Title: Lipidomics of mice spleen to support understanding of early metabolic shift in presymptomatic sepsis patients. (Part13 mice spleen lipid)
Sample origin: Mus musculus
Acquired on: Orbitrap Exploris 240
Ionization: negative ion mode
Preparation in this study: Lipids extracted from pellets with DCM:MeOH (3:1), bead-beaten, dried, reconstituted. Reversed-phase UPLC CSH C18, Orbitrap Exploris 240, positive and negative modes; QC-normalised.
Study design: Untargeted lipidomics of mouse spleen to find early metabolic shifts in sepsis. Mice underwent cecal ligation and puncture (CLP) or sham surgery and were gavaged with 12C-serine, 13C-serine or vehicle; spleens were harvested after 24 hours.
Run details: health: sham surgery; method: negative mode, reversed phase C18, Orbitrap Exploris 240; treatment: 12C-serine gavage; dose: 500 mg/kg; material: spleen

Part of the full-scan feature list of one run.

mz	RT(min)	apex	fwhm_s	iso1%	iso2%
960.453	7.32	1.3e5	8	54	-
297.047	7.32	1.2e5	9	-	-
1014.481	7.32	1.2e5	10	-	-
1040.478	7.32	1.1e5	12	75	-
962.533	7.33	4.0e5	10	62	-
803.196	7.33	3.4e5	10	70	64
878.523	7.33	3.2e5	10	53	20
910.522	7.33	2.4e5	10	38	-
940.539	7.33	2.0e5	9	58	30
1092.493	7.33	1.7e5	12	61	-
1031.537	7.33	1.7e5	9	61	-
972.492	7.33	1.3e5	7	67	-
522.195	7.33	1.1e5	18	-	-
889.252	7.33	1.0e5	6	-	-
493.242	7.34	5.8e5	61	-	-
1024.504	7.34	5.1e5	10	53	18
818.530	7.34	3.3e5	8	-	-
1087.480	7.34	1.1e5	10	45	-
685.481	7.34	9.9e4	16	64	-
817.534	7.35	3.3e5	10	-	-
911.571	7.35	2.9e5	7	55	25
884.518	7.35	2.4e5	10	-	-
1030.524	7.35	1.0e5	9	-	-
946.493	7.36	1.8e5	10	-	-
256.955	7.37	7.5e5	83	-	-
299.002	7.40	3.9e5	74	-	-
271.921	7.40	1.6e5	25	-	-
721.501	7.40	1.4e5	11	32	-
228.960	7.40	1.2e5	50	-	-
205.840	7.44	3.6e5	12	-	-
229.921	7.44	2.3e5	9	-	-
257.819	7.44	1.7e5	9	-	-
720.497	7.45	2.3e5	8	-	-
209.834	7.45	1.2e5	11	-	-
221.889	7.45	1.0e5	9	-	-
255.822	7.46	1.6e5	11	-	-
502.138	7.47	3.0e5	13	33	71
492.109	7.47	1.9e5	12	-	-
494.106	7.47	1.9e5	10	-	-
231.871	7.47	1.1e5	37	-	-
440.889	7.48	1.3e5	13	-	-
892.172	7.49	3.4e5	7	-	-
968.086	7.49	2.0e5	6	69	104
1051.523	7.49	1.2e5	4	-	-
928.074	7.49	1.2e5	4	-	-
904.538	7.49	1.1e5	9	-	-
918.205	7.50	1.4e5	6	-	-
914.026	7.50	1.2e5	5	-	-
842.547	7.51	2.1e5	12	-	-
772.528	7.51	2.0e5	8	-	-
930.112	7.51	1.8e5	6	-	-
203.074	7.51	1.8e5	12	-	-
982.087	7.51	1.7e5	6	89	79
794.139	7.51	1.4e5	3	-	-
894.481	7.52	5.2e5	7	46	-
203.087	7.52	4.6e5	14	-	-
894.160	7.52	4.5e5	8	-	-
859.185	7.52	4.3e5	8	81	66
982.533	7.52	3.3e5	11	60	-
671.099	7.52	2.6e5	6	56	61
229.874	7.52	2.4e5	82	-	-
901.180	7.52	1.9e5	6	-	-
962.469	7.52	1.7e5	9	67	-
955.451	7.52	1.6e5	9	-	-
988.549	7.52	1.6e5	13	54	-
958.054	7.52	1.2e5	6	86	109
848.484	7.52	1.1e5	7	-	-
920.562	7.54	6.6e5	11	51	16
861.550	7.54	6.1e5	8	57	18
962.080	7.54	4.2e5	7	84	69
953.121	7.54	3.5e5	8	84	91
853.134	7.54	2.9e5	7	62	72
653.087	7.54	2.8e5	9	-	-
952.050	7.54	2.6e5	7	82	92
654.089	7.54	2.5e5	7	-	-
1050.521	7.54	2.4e5	10	-	-
880.152	7.54	2.1e5	7	77	-
918.481	7.54	1.9e5	9	58	-
900.499	7.54	1.4e5	9	-	-
803.104	7.54	1.4e5	7	-	-
889.159	7.54	1.3e5	3	-	-
857.125	7.54	1.3e5	12	-	-
895.156	7.55	4.5e5	8	-	-
203.082	7.55	2.6e5	14	-	-
734.534	7.55	2.5e5	6	52	-
744.052	7.55	2.2e5	6	-	-
1008.147	7.55	1.1e5	7	-	-
924.494	7.55	1.1e5	14	-	-
377.272	7.55	1.1e5	19	-	-
893.158	7.56	6.3e5	8	-	-
580.495	7.56	5.4e5	8	53	-
931.153	7.56	4.0e5	7	65	-
648.481	7.56	3.1e5	7	-	-
856.511	7.56	2.7e5	11	57	-
570.466	7.56	2.4e5	7	-	-
655.067	7.56	1.8e5	4	-	-
984.532	7.56	1.4e5	15	-	-
567.087	7.56	1.3e5	5	-	-
597.485	7.56	1.2e5	8	-	-
811.482	7.56	1.1e5	5	-	-
817.571	7.56	1.1e5	7	-	-
227.495	7.56	1.1e5	9	-	-
908.499	7.56	1.0e5	10	-	-
832.510	7.57	5.6e5	8	49	-
607.328	7.57	1.4e5	43	-	-
882.153	7.57	1.3e5	9	-	-
936.536	7.57	1.2e5	14	-	-
869.565	7.57	1.2e5	10	-	-
814.538	7.57	1.1e5	6	-	-
969.174	7.57	1.0e5	4	-	-
877.213	7.57	1.0e5	9	-	-
685.150	7.58	3.6e5	7	46	-
201.071	7.59	1.4e5	12	-	-
916.540	7.60	2.0e5	10	55	39
877.118	7.60	1.3e5	4	-	-
1000.505	7.61	6.3e5	10	50	-
886.520	7.61	2.1e5	9	-	-
834.566	7.61	2.0e5	8	46	-
687.151	7.61	1.5e5	5	-	-
879.123	7.61	1.3e5	3	-	-
1058.468	7.61	1.1e5	10	-	-
792.531	7.62	7.1e5	10	50	41
593.122	7.62	7.0e5	7	50	-
854.522	7.62	3.7e5	9	52	-
860.518	7.62	3.0e5	10	45	35
819.550	7.62	2.9e5	10	58	-
445.084	7.62	2.8e5	9	46	-
346.018	7.62	2.7e5	50	-	-
993.487	7.62	2.5e5	10	82	-
1061.474	7.62	1.8e5	10	-	-
1007.536	7.62	1.8e5	12	74	-
208.977	7.62	1.5e5	7	-	-
989.492	7.62	1.3e5	5	-	-
1016.478	7.62	1.3e5	10	74	62
642.108	7.62	1.1e5	6	-	-
950.495	7.62	1.0e5	6	-	-
938.534	7.63	5.0e5	10	-	-
1068.492	7.63	2.7e5	11	54	-
1062.476	7.63	2.6e5	10	64	22
838.550	7.63	2.3e5	10	-	-
494.244	7.63	1.8e5	50	-	-
949.501	7.63	1.0e5	9	-	-
757.191	7.64	4.7e5	7	78	68
505.051	7.64	4.3e5	7	41	31
1130.463	7.64	1.9e5	12	56	-
887.530	7.64	1.5e5	11	-	-
928.507	7.64	1.2e5	11	-	-
967.172	7.64	1.0e5	6	86	-
944.487	7.64	1.0e5	7	-	-
820.188	7.66	7.0e5	7	79	64
829.193	7.66	5.1e5	7	82	60
641.107	7.66	2.1e5	6	-	-
1006.523	7.66	1.3e5	12	-	-
447.082	7.66	1.2e5	4	-	-
1123.446	7.66	1.0e5	7	-	-
900.120	7.67	3.0e5	5	78	-
939.538	7.67	2.5e5	11	-	-
922.492	7.67	1.9e5	12	80	-
916.165	7.67	1.7e5	6	78	55
858.525	7.67	1.5e5	10	-	-
990.480	7.67	1.4e5	11	65	-
271.007	7.67	1.2e5	24	-	-
970.102	7.67	1.1e5	6	-	-
952.096	7.68	4.0e5	7	66	51
798.163	7.68	2.3e5	8	43	-
847.086	7.68	1.8e5	8	65	80
828.195	7.68	1.4e5	8	-	-
884.053	7.69	5.7e5	7	64	48
882.055	7.69	4.4e5	7	74	-
890.089	7.69	1.4e5	7	75	-
954.507	7.69	1.3e5	13	-	-
942.067	7.70	1.7e5	7	74	106
688.492	7.71	3.8e5	9	38	-
252.997	7.71	1.8e5	22	-	-
341.049	7.72	2.8e5	28	-	-
204.974	7.73	1.5e5	37	-	-
221.889	7.74	1.1e5	18	-	-
708.497	7.76	1.1e5	9	40	-
205.840	7.78	3.8e5	18	-	-
231.917	7.78	1.6e5	23	-	-
209.834	7.78	1.5e5	18	-	-
219.892	7.78	1.1e5	17	-	-
722.513	7.78	1.1e5	9	52	-
221.842	7.79	5.4e5	18	-	-
313.968	7.79	1.1e5	41	-	-
303.939	7.79	1.1e5	17	-	-
219.845	7.80	8.6e5	18	-	-
852.063	7.80	4.4e5	7	72	-
255.822	7.80	1.9e5	18	-	-
308.908	7.80	1.3e5	20	-	-
862.091	7.81	6.5e5	7	76	88
854.061	7.81	5.1e5	7	59	48
261.892	7.81	2.6e5	18	-	-
257.819	7.81	2.1e5	17	-	-
761.581	7.81	1.4e5	8	51	-
223.839	7.81	1.0e5	17	-	-
808.507	7.83	2.1e5	10	35	-
870.478	7.83	1.9e5	10	40	-
1008.148	7.83	1.7e5	9	90	56
958.533	7.84	2.6e5	11	-	-
872.119	7.84	2.2e5	7	63	54
897.188	7.84	1.2e5	8	-	-
924.074	7.84	1.1e5	9	56	39
896.189	7.84	1.0e5	9	-	-
869.165	7.85	5.6e5	9	83	91
896.562	7.85	4.6e5	12	63	16
215.868	7.85	4.1e5	19	-	-
947.181	7.85	4.0e5	12	-	-
502.137	7.85	3.3e5	16	29	74
814.539	7.85	3.1e5	10	52	18
932.101	7.85	1.8e5	9	77	48
1026.520	7.85	1.4e5	13	68	-
964.549	7.85	1.3e5	14	61	-
1039.078	7.85	1.1e5	6	68	-
318.937	7.85	1.1e5	15	-	-
833.189	7.86	6.1e5	7	81	63
567.088	7.86	3.6e5	7	48	41
803.105	7.86	3.6e5	7	72	66
521.082	7.86	3.0e5	7	49	32
773.533	7.86	2.8e5	10	-	-
937.456	7.86	1.4e5	9	78	-
815.174	7.86	1.2e5	8	-	-
929.132	7.86	1.1e5	7	85	98
893.155	7.87	7.4e5	7	83	70
879.193	7.87	5.5e5	7	73	72
868.465	7.87	5.0e5	9	49	-
492.109	7.87	2.6e5	15	-	-
874.482	7.87	2.3e5	9	49	-
818.546	7.87	2.1e5	10	-	-
863.162	7.87	1.9e5	5	60	62
959.536	7.87	1.6e5	12	-	-
817.159	7.87	1.5e5	9	67	72
1004.439	7.87	1.1e5	10	58	-
512.166	7.88	2.0e5	20	31	-
796.466	7.88	1.6e5	7	40	34
946.577	7.88	1.3e5	9	-	-
998.423	7.88	1.2e5	9	-	-
836.475	7.88	1.2e5	8	57	-
898.188	7.88	1.2e5	8	-	-
207.837	7.90	4.0e5	19	-	-
936.452	7.90	2.6e5	9	-	-
263.889	7.90	1.7e5	20	-	-
774.537	7.90	1.2e5	10	-	-
764.545	7.91	8.0e5	5	45	12
494.106	7.91	2.3e5	15	27	-
832.527	7.93	1.2e5	5	-	-
1132.148	7.97	1.4e5	14	-	-
1038.129	7.98	1.9e5	16	-	-
1064.127	7.98	1.5e5	16	-	-
904.610	7.98	1.0e5	5	-	-
1066.067	7.99	3.2e5	12	-	-
1039.130	7.99	2.4e5	16	-	-
996.198	7.99	2.1e5	10	-	-
1089.183	7.99	1.8e5	9	-	-
791.541	7.99	1.8e5	7	-	-
993.201	7.99	1.7e5	11	-	-
1086.130	7.99	1.5e5	13	-	-
954.127	7.99	9.9e4	5	-	-
1092.104	8.00	6.3e5	12	-	-
1029.098	8.00	2.5e5	10	-	-
372.901	8.00	1.7e5	36	-	-
1068.205	8.00	1.0e5	5	-	-
836.581	8.02	7.1e5	8	52	20
1054.156	8.02	5.2e5	14	-	-
1065.214	8.02	3.5e5	12	80	61
1053.096	8.02	3.0e5	7	-	-
996.124	8.02	2.7e5	9	-	-
952.331	8.02	2.6e5	3	-	-
1064.226	8.02	2.6e5	10	-	-
955.125	8.02	1.8e5	14	-	-
1110.107	8.02	1.7e5	11	-	-
1074.177	8.02	1.7e5	10	-	-
1134.150	8.02	1.5e5	9	-	-
1096.094	8.02	1.3e5	5	-	-
988.210	8.02	1.2e5	8	-	-
1014.228	8.02	1.1e5	3	-	-
790.539	8.03	3.5e5	20	-	-
440.888	8.03	2.4e5	19	-	-
1091.180	8.03	1.6e5	10	71	-
1119.138	8.03	1.6e5	10	-	-
867.185	8.03	1.5e5	9	69	-
570.846	8.03	1.4e5	14	-	-
1108.109	8.03	1.3e5	9	-	-
1133.152	8.03	1.3e5	9	-	-
1068.066	8.04	5.5e5	10	74	-
1071.180	8.04	3.5e5	10	94	89
1071.065	8.04	2.7e5	12	72	-
203.074	8.04	2.6e5	17	-	-
1076.103	8.04	1.7e5	12	-	-
1058.101	8.04	1.5e5	9	-	-
201.071	8.04	1.4e5	17	-	-
502.859	8.04	1.4e5	14	-	-
294.885	8.04	1.3e5	12	-	-
317.072	8.04	1.3e5	5	-	-
1065.128	8.04	1.2e5	12	-	-
974.219	8.04	1.2e5	5	-	-
834.520	8.04	1.1e5	10	-	-
326.188	8.04	1.0e5	11	-	-
953.109	8.04	9.9e4	3	-	-
224.027	8.05	7.5e5	7	12	-
225.025	8.05	6.0e5	8	-	-
1067.067	8.05	3.7e5	10	-	-
463.113	8.05	2.8e5	7	-	-
1005.151	8.05	2.5e5	5	79	99
1028.097	8.05	2.4e5	12	-	-
953.129	8.05	2.3e5	5	-	-
1055.154	8.05	2.3e5	12	-	-
985.212	8.05	1.9e5	10	88	86
310.931	8.05	1.6e5	20	-	-
729.177	8.05	1.6e5	10	58	-
1034.158	8.05	1.5e5	9	101	105
378.918	8.05	1.5e5	22	-	-
1038.207	8.05	1.2e5	8	-	-
227.492	8.05	1.1e5	16	-	-
990.150	8.05	1.1e5	5	-	-
203.087	8.06	6.7e5	16	-	-
669.119	8.06	3.2e5	8	65	55
298.047	8.06	3.1e5	7	-	-
1055.090	8.06	3.1e5	11	88	77
976.232	8.06	2.8e5	8	-	-
997.122	8.06	2.7e5	9	68	45
288.936	8.06	2.6e5	87	-	-
1054.095	8.06	2.6e5	9	-	-
299.044	8.06	2.2e5	6	-	-
959.227	8.06	1.9e5	7	-	-
1084.131	8.06	1.5e5	12	-	-
1063.126	8.06	1.5e5	13	-	-
1118.137	8.06	1.5e5	7	-	-
434.872	8.06	1.4e5	13	-	-
1012.231	8.06	1.4e5	7	-	-
1030.456	8.06	1.4e5	7	-	-
507.121	8.07	5.3e5	6	44	24
462.116	8.07	5.1e5	7	-	-
894.480	8.07	3.8e5	11	-	-
741.160	8.07	3.2e5	7	72	-
1102.132	8.07	2.6e5	12	-	-
995.124	8.07	2.3e5	9	-	-
1077.106	8.07	1.6e5	13	108	88
508.876	8.07	1.3e5	12	-	-
248.900	8.07	1.2e5	19	-	-
265.148	8.07	9.8e4	7	-	-
832.510	8.08	6.6e5	11	45	-
1090.104	8.08	4.9e5	14	109	-
1037.087	8.08	4.6e5	13	-	-
579.070	8.08	4.1e5	7	49	39
1063.229	8.08	3.4e5	10	-	-
1100.132	8.08	3.1e5	13	-	-
962.468	8.08	2.6e5	12	69	-
900.497	8.08	2.0e5	12	-	-
997.194	8.08	1.8e5	9	51	-
1090.181	8.08	1.7e5	10	-	-
976.130	8.08	1.7e5	12	-	-
967.103	8.08	1.3e5	14	-	-
848.544	8.08	1.2e5	6	-	-
1068.206	8.08	1.1e5	3	-	-
995.199	8.09	2.8e5	12	-	-
887.565	8.10	6.3e5	9	63	22
1093.104	8.10	4.3e5	12	66	-
895.484	8.10	2.6e5	10	-	-
994.201	8.10	1.8e5	10	-	-
1103.133	8.10	1.6e5	16	-	-
822.481	8.10	1.4e5	11	-	-
1024.438	8.10	1.3e5	6	-	-
1039.202	8.10	1.1e5	10	-	-
227.496	8.10	9.8e4	8	-	-
1101.133	8.11	3.2e5	12	-	-
966.102	8.11	2.0e5	15	-	-
968.094	8.13	2.2e5	10	60	-
933.578	8.13	1.7e5	10	-	-
865.591	8.14	5.7e5	9	55	20
927.563	8.14	3.5e5	9	59	-
750.133	8.14	1.8e5	9	-	-
654.088	8.14	1.4e5	9	-	-
793.139	8.15	3.7e5	8	52	-
861.184	8.15	2.6e5	11	-	-
744.226	8.15	2.1e5	7	-	-
995.549	8.15	1.9e5	8	71	-
849.563	8.15	1.3e5	9	-	-
811.127	8.15	1.3e5	7	-	-
952.179	8.16	4.3e5	7	-	-
970.087	8.16	1.8e5	9	-	-
787.575	8.16	1.7e5	9	-	-
858.187	8.16	1.3e5	6	-	-
1024.135	8.16	1.1e5	5	-	-
930.112	8.17	2.2e5	6	78	-
736.549	8.17	1.9e5	12	-	-
920.206	8.17	1.4e5	5	-	-
921.083	8.17	1.2e5	8	-	-
796.598	8.18	4.2e5	11	-	-
892.172	8.18	3.5e5	10	-	-
859.185	8.18	3.3e5	9	76	-
671.099	8.18	2.1e5	8	-	-
982.088	8.18	2.0e5	5	73	64
672.100	8.18	1.8e5	4	51	-
862.184	8.18	1.7e5	9	-	-
343.994	8.18	1.3e5	11	-	-
817.178	8.19	7.8e5	9	50	28
862.596	8.19	7.1e5	11	64	19
918.206	8.19	1.6e5	7	-	-
653.087	8.20	2.6e5	9	-	-
